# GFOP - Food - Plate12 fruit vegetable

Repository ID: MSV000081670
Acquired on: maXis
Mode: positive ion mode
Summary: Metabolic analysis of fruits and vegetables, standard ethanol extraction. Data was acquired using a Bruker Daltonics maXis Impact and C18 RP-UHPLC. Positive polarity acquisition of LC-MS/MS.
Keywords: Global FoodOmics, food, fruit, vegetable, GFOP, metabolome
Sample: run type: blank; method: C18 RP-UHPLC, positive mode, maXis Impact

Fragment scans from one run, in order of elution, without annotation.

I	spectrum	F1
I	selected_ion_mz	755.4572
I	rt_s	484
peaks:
755.4548 100; 632.5709 5

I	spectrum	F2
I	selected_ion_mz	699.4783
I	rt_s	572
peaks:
699.4725 100; 575.5040 18; 337.1075 7; 576.5071 7; 603.5295 7; 183.0437 6
575.4457 6; 577.5286 5; 601.5142 5

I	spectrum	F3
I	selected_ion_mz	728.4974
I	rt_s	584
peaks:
728.4966 100; 603.5325 11; 148.9971 10; 601.5203 9; 599.4971 8; 604.5361 5
605.5286 4

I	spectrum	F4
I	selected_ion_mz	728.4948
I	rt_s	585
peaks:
728.4982 100; 337.1047 10; 603.5312 9; 601.5150 7; 605.5501 6; 600.5090 5
599.5054 5; 505.3408 4; 148.9982 3; 604.5392 3; 725.4291 3

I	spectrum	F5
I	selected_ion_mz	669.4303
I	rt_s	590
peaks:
669.4277 100; 667.4003 15; 575.5004 10; 576.5104 5; 646.9326 5; 646.4184 4

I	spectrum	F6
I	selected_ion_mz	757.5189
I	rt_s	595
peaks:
757.5177 100; 631.5657 26; 184.0731 25; 632.5648 15; 755.4448 7; 575.5038 5
633.5715 4; 263.2367 4; 183.0410 3; 148.9919 3

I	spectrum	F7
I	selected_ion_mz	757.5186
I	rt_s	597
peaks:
757.5186 100; 631.5637 20; 184.0727 18; 755.4506 8; 632.5709 8; 575.4912 4
633.5662 3; 629.5470 3; 505.3323 2; 447.2848 2

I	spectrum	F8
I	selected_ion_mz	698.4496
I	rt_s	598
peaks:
698.4510 100; 575.5031 32; 599.5009 13; 597.4950 11; 576.5147 7; 675.4467 6
603.5388 6; 573.5013 6; 417.2482 5; 109.0987 5; 598.4866 4; 601.5142 4
384.3183 4

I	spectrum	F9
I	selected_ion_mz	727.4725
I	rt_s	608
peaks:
727.4713 100; 148.9980 10; 603.5366 10; 599.5025 9; 704.9681 6; 604.5375 6
601.5090 5; 725.5104 4; 704.4698 3; 605.5447 3; 602.5181 3; 627.4550 3
600.5096 3; 577.5163 3; 417.2480 3; 337.1060 2; 337.2678 2

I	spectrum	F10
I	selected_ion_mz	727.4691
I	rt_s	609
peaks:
727.4725 100; 603.5347 12; 599.5038 11; 148.9946 9; 601.5224 8; 704.4669 7
704.9740 6; 602.5179 5; 183.0411 4; 604.5322 4; 725.5108 3; 579.5413 3
605.5475 3; 190.9027 3; 724.4902 3; 705.4606 2; 725.4338 2; 600.5107 2
417.2435 2; 267.2723 2; 533.3325 2; 109.1030 2

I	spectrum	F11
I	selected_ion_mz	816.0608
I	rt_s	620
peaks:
816.0634 100; 687.6301 28; 673.6126 19; 337.1079 15; 688.6350 13; 184.0739 10
674.6206 9; 631.5704 7; 814.5511 7; 338.1068 6; 686.6021 5; 812.6227 4
621.4142 4; 263.2396 3; 632.5597 3; 306.2763 3; 186.1254 3; 689.6260 3
337.2736 3; 813.6347 3; 338.2785 2; 183.0477 2

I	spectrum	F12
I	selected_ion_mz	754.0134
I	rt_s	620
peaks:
631.5646 100; 184.0730 60; 751.5226 57; 148.9958 35; 632.5721 25; 533.3286 22
627.5321 21; 625.5064 19; 734.4932 19; 628.5463 18

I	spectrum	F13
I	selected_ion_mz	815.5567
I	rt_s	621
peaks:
815.5596 100; 687.6277 17; 688.6364 12; 673.6118 10; 337.1042 5; 674.6157 5
389.2534 4; 813.6100 3; 812.6120 3; 184.0745 3; 689.6240 3; 157.1033 2
631.5739 2; 425.3957 2; 686.6128 2; 679.4675 2; 337.2769 2; 183.0393 2
447.2907 2; 338.2755 2; 795.5651 2

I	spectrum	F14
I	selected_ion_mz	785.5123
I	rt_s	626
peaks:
785.5124 100; 184.0726 19; 664.6226 14; 659.5982 14; 657.5914 12; 660.6016 10
337.2692 5; 533.3259 4

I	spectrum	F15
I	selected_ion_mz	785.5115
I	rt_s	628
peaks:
785.5120 100; 184.0718 11; 659.5923 5; 664.6146 4; 657.5819 4; 660.6039 4
87.0446 3; 658.5818 3; 763.5187 3; 762.5131 2; 763.0163 2; 258.1670 2
229.1399 2; 533.3317 2

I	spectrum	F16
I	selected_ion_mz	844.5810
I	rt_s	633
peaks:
844.5790 100; 659.5984 15; 660.6086 5; 184.0709 4; 701.6451 3; 337.1024 3
657.5947 3; 505.3422 3; 175.1310 2; 447.2893 2; 795.5461 2

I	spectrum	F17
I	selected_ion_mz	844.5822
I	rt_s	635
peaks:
844.5807 100; 659.6038 5; 660.5975 4; 184.0760 4; 117.0897 3; 621.4156 2
737.5005 2; 389.2592 2; 679.4592 2; 842.6499 2; 563.3759 2; 795.5588 2

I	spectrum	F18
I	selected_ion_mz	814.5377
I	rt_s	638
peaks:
814.5338 100; 687.6317 22; 688.6326 9; 673.6107 6; 812.6182 5; 686.5999 4
184.0770 3; 631.5717 3; 689.6318 2; 263.2350 2; 87.0436 2; 475.2790 2
264.2414 2; 632.5753 2; 765.4977 2; 674.6140 2; 123.1102 2; 183.0405 2
418.2556 2; 792.0313 2

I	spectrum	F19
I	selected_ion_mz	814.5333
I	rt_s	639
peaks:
814.5337 100; 687.6295 17; 688.6291 7; 673.6118 4; 812.6095 3; 791.5298 3
792.0183 3; 686.6102 3; 591.3674 2; 475.2949 2; 183.0437 2; 689.6365 2
339.1667 2; 534.3417 2; 87.0447 2; 337.2709 2

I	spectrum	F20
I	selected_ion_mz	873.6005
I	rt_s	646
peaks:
873.6027 100; 679.4579 3

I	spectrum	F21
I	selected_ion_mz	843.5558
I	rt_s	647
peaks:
843.5544 100; 475.2860 4; 820.5654 4; 184.0727 4; 87.0434 3; 417.2468 3
533.3230 3; 591.3795 3; 359.2076 2; 337.1114 2; 200.1258 2; 707.4541 2
765.4951 2; 270.9073 2; 821.5654 2

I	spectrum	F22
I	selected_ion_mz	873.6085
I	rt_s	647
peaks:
873.6032 100; 447.2895 3; 871.5823 3; 687.6390 3; 157.1242 3; 679.4647 2
621.4193 2

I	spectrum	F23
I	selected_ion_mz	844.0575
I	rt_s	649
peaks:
844.0565 100; 87.0443 3; 475.2851 3; 707.4620 3; 820.5444 3; 591.3780 3
533.3227 3; 417.2414 2; 765.4897 2; 708.4476 2; 184.0726 2; 823.5497 2
175.1298 2; 821.5640 2; 359.2048 2; 649.4080 2; 229.1403 2

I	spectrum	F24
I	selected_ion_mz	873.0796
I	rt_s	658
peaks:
873.0765 100; 765.4986 3; 533.3375 3; 707.4589 3; 849.5705 2; 417.2485 2
850.0765 2; 650.4122 2; 649.4084 2; 475.2871 2; 871.1031 2; 203.1262 2
229.1444 2; 157.1203 2; 200.1194 2; 359.2059 2; 87.0426 1; 823.5604 1

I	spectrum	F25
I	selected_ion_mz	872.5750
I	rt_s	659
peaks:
872.5759 100; 591.3719 3; 417.2481 3; 475.2911 3; 533.3262 2; 649.4200 2
200.1206 2; 850.0783 2; 849.5774 2; 157.1228 2; 359.2012 2; 687.6281 1
823.5319 1; 870.6083 1; 339.1654 1; 534.3329 1; 115.0744 1

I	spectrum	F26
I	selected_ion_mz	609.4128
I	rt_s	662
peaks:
609.4106 100; 310.3128 9; 324.2990 6; 607.5467 6

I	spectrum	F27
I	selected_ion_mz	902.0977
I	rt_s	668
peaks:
902.0978 100; 591.3707 3; 533.3254 3; 475.2953 3; 417.2465 3; 707.4626 3
649.3988 2; 881.6000 2; 900.1182 2; 157.1222 2; 765.4995 1; 823.5248 1
115.0795 1

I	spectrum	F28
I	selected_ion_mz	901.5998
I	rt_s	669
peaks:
901.5969 100; 533.3294 4; 899.1187 3; 707.4624 3; 765.4984 3; 229.1422 2
649.4215 2; 899.6199 2; 591.3711 2; 592.3785 2; 87.0457 2; 200.1220 2
417.2470 2; 878.5969 1; 475.2833 1; 171.0985 1; 534.3184 1

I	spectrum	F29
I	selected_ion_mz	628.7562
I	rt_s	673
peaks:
628.7597 100; 447.2987 6

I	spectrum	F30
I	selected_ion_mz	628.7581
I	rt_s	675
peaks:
628.7601 100; 621.4118 4
